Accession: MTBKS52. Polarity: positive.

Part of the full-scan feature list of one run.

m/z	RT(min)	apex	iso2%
113.016	11.98	2.8e1	-
410.346	11.99	7.2e1	-
110.519	11.99	1.4e1	-
291.256	12.00	6.4e1	-
140.997	12.00	3.6e1	-
424.343	12.00	2.9e1	-
126.967	12.00	1.5e1	-
528.179	12.01	8.1e0	-
124.966	12.01	1.4e1	-
149.948	12.01	7.1e0	-
455.292	12.03	1.1e2	-
158.964	12.03	1.1e2	-
411.357	12.03	1.7e1	-
101.071	12.03	1.6e1	-
403.279	12.03	1.2e1	-
284.916	12.03	1.2e1	-
621.407	12.03	1.0e1	-
446.314	12.04	4.4e1	-
112.517	12.05	2.5e1	-
258.887	12.05	2.1e1	-
169.978	12.05	1.7e1	-
415.297	12.06	9.7e1	-
692.202	12.06	1.1e1	-
100.951	12.06	9.1e0	-
291.254	12.07	7.8e1	-
113.962	12.07	7.2e1	-
352.307	12.07	3.2e1	-
484.388	12.07	1.1e2	-
597.302	12.07	6.8e1	-
110.017	12.07	6.6e1	-
485.383	12.07	4.2e1	-
433.239	12.08	5.1e1	-
518.318	12.08	4.7e1	-
130.970	12.08	3.4e1	-
480.302	12.09	4.3e1	-
371.275	12.10	8.9e1	-
436.265	12.10	3.0e1	-
486.398	12.10	1.2e1	-
184.988	12.11	6.0e1	-
528.414	12.11	6.0e1	-
542.419	12.11	2.1e1	-
339.283	12.11	1.6e1	-
396.333	12.12	1.0e2	-
528.405	12.12	7.1e1	-
172.979	12.12	1.7e1	-
137.959	12.12	1.4e1	-
619.289	12.13	3.9e1	-
125.966	12.13	2.3e1	-
163.998	12.13	1.1e1	-
336.280	12.14	8.4e1	-
410.346	12.14	5.8e1	-
402.288	12.15	6.0e1	-
327.250	12.15	4.6e1	-
128.957	12.15	2.9e1	-
397.336	12.15	2.8e1	-
380.317	12.16	4.5e1	-
149.025	12.16	6.1e0	-
113.966	12.18	7.2e1	-
410.340	12.18	5.7e1	-
124.958	12.18	1.5e1	-
101.506	12.18	1.3e1	-
155.966	12.18	9.4e0	-
110.019	12.19	6.5e1	-
507.276	12.19	2.3e1	-
141.963	12.20	9.3e1	-
159.982	12.21	1.0e1	-
349.299	12.22	4.1e1	-
261.223	12.22	2.9e1	-
153.981	12.22	1.9e1	-
184.990	12.23	6.7e1	-
242.883	12.23	1.1e1	-
163.991	12.23	1.5e1	-
112.966	12.24	1.3e1	-
114.979	12.24	8.7e0	-
297.128	12.25	1.5e1	-
480.304	12.26	5.0e1	-
125.963	12.26	2.9e1	-
581.352	12.26	1.2e1	-
145.954	12.27	2.7e1	-
159.965	12.27	1.6e1	-
169.988	12.27	1.6e1	-
405.245	12.27	1.4e1	-
223.990	12.28	4.3e1	-
100.011	12.28	1.5e1	-
241.887	12.29	4.7e1	-
110.526	12.29	8.1e0	-
111.521	12.29	4.9e1	-
101.062	12.29	1.1e1	-
314.028	12.29	8.1e0	-
282.899	12.30	1.2e1	-
101.008	12.30	8.1e0	-
532.393	12.31	1.7e1	-
147.961	12.31	8.1e0	-
480.302	12.32	4.6e1	-
130.967	12.32	3.0e1	-
600.461	12.32	1.7e1	-
507.294	12.32	1.4e1	-
100.016	12.32	1.4e1	-
176.959	12.33	7.1e0	-
140.956	12.34	3.5e1	-
139.990	12.34	9.6e1	-
186.968	12.34	7.6e1	-
154.977	12.34	6.6e1	-
128.951	12.35	4.2e1	-
112.519	12.35	3.4e1	-
224.993	12.35	9.4e0	-
263.226	12.35	7.5e0	-
126.971	12.36	1.9e1	-
449.278	12.36	1.6e1	-
240.915	12.36	4.6e0	-
115.966	12.37	4.0e1	-
482.119	12.37	8.7e0	-
143.960	12.38	6.1e1	-
140.952	12.38	2.6e1	-
242.885	12.38	1.1e1	-
114.021	12.38	8.7e0	-
223.992	12.39	5.9e1	-
261.241	12.40	1.6e1	-
111.521	12.40	5.3e1	-
113.015	12.40	3.4e1	-
108.520	12.40	5.1e0	-
241.883	12.42	4.6e1	-
108.962	12.43	2.4e1	-
159.958	12.43	1.1e1	-
128.955	12.44	3.9e1	-
149.984	12.44	1.8e1	-
410.347	12.44	9.2e0	-
114.014	12.44	8.1e0	-
122.962	12.44	6.1e0	-
115.968	12.45	3.7e1	-
195.997	12.45	2.1e1	-
108.959	12.45	1.8e1	-
455.233	12.45	1.7e1	-
164.004	12.45	1.1e1	-
101.007	12.45	9.7e0	-
139.988	12.46	9.5e1	-
223.988	12.46	5.2e1	-
579.286	12.46	2.7e1	-
109.021	12.46	8.1e0	-
178.990	12.47	1.5e1	-
471.208	12.47	7.7e0	-
305.260	12.47	6.1e0	-
112.969	12.48	1.5e1	-
491.168	12.48	8.7e0	-
110.018	12.49	6.1e1	-
284.919	12.49	1.3e1	-
110.522	12.49	1.2e1	-
101.504	12.50	1.3e1	-
474.338	12.50	1.3e1	-
184.988	12.51	7.6e1	-
258.897	12.51	1.8e1	-
149.025	12.52	2.9e1	-
112.519	12.53	4.4e1	-
140.951	12.53	2.7e1	-
101.073	12.53	1.7e1	-
138.965	12.53	1.5e1	-
524.352	12.53	1.3e1	-
481.302	12.53	1.3e1	-
126.969	12.54	1.9e1	-
153.969	12.55	1.8e1	-
188.979	12.55	8.1e0	-
158.966	12.56	8.6e1	-
143.964	12.56	7.0e1	-
130.965	12.56	3.1e1	-
125.962	12.56	1.9e1	-
580.297	12.56	1.5e1	-
526.449	12.56	8.1e0	-
512.416	12.56	5.5e1	-
115.964	12.56	3.4e1	-
103.953	12.56	5.1e0	-
579.291	12.58	2.4e1	-
155.991	12.58	6.1e0	-
158.959	12.59	5.3e1	-
113.019	12.59	2.9e1	-
429.327	12.60	5.7e1	-
166.982	12.60	9.1e0	-
108.962	12.61	2.5e1	-
185.994	12.61	7.1e0	-
580.322	12.61	2.0e1	-
159.966	12.61	1.3e1	-
114.023	12.61	7.1e0	-
468.376	12.62	5.1e1	-
517.373	12.62	4.9e1	-
561.408	12.62	2.5e1	-
111.981	12.62	1.8e1	-
166.952	12.62	7.1e0	-
182.968	12.63	8.4e1	-
301.137	12.63	2.6e1	-
597.332	12.63	1.2e1	-
605.409	12.64	8.1e0	-
137.969	12.65	2.6e1	-
144.985	12.65	1.8e1	-
101.007	12.65	1.4e1	-
335.257	12.66	6.5e1	-
125.967	12.66	2.7e1	-
545.362	12.67	8.1e0	-
127.963	12.67	8.1e0	-
143.962	12.67	5.8e1	-
128.956	12.67	3.3e1	-
140.955	12.67	3.2e1	-
